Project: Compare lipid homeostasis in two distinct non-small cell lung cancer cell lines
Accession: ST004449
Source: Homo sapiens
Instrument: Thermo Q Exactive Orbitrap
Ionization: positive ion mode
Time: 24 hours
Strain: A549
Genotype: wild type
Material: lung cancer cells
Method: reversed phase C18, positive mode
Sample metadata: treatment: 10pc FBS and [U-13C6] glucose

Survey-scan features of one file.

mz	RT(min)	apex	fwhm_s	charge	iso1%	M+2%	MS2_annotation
836.613	12.90	1.0e7	9	1	54	-
754.574	12.96	1.2e7	7	1	49	25	C43H81NO7P+
757.584	12.96	4.8e6	7	1	44	46
776.557	12.96	4.0e6	8	1	49	-
778.574	12.97	5.9e6	6	1	54	-
829.681	12.97	4.7e6	15	1	55	-
799.670	12.99	1.0e7	6	1	48	-	SM 41:2;O2, C46H91N2O6P [M+H]+
821.655	12.99	5.7e6	10	1	72	42	C46H91N2NaO6P+
781.585	12.99	4.1e6	6	1	40	-
755.573	13.15	4.5e6	9	1	49	-
565.566	13.16	6.8e6	6	1	37	8
730.575	13.18	3.4e7	6	1	47	16	C41H81NO7P+
752.557	13.18	1.1e7	7	1	48	-
733.585	13.18	1.1e7	7	1	44	-
735.594	13.18	3.7e6	10	1	44	-
758.222	13.19	9.8e6	6	1	69	55
783.601	13.21	3.9e6	7	1	49	67
780.591	13.22	3.9e6	8	1	50	28	C45H83NO7P+
772.621	13.24	7.1e6	9	1	49	-	PC O-36:2, C44H86NO7P [M+H]+
787.669	13.31	7.3e7	6	1	52	35
809.650	13.31	2.4e7	6	1	53	35
791.682	13.31	1.2e7	7	1	44	54
797.702	13.31	6.7e6	6	1	56	104
795.695	13.31	5.8e6	6	1	56	-
801.716	13.31	5.2e6	6	1	47	69
777.647	13.32	3.8e6	9	1	44	35
774.637	13.34	9.3e6	9	1	50	18	PC O-36:1, C44H88NO7P [M+H]+
813.684	13.40	2.0e8	7	1	54	31	SM 42:2;O2, C47H93N2O6P [M+H]+
835.665	13.40	6.9e7	7	1	55	31	C47H93N2NaO6P+
817.697	13.40	3.1e7	7	1	48	61
821.711	13.40	1.5e7	7	1	52	96
825.724	13.40	1.3e7	7	1	52	71
839.679	13.40	1.1e7	8	1	51	56
780.590	13.40	6.6e6	7	1	50	-	C45H83NO7P+
829.738	13.40	5.7e6	7	1	47	46
843.692	13.40	5.6e6	7	1	56	101
847.706	13.40	4.8e6	7	1	52	73
893.624	13.40	4.2e6	8	1	66	58
551.503	13.51	3.7e6	6	1	43	10	C35H67O4+
774.600	13.53	3.4e6	9	1	47	37	C43H85NO8P+
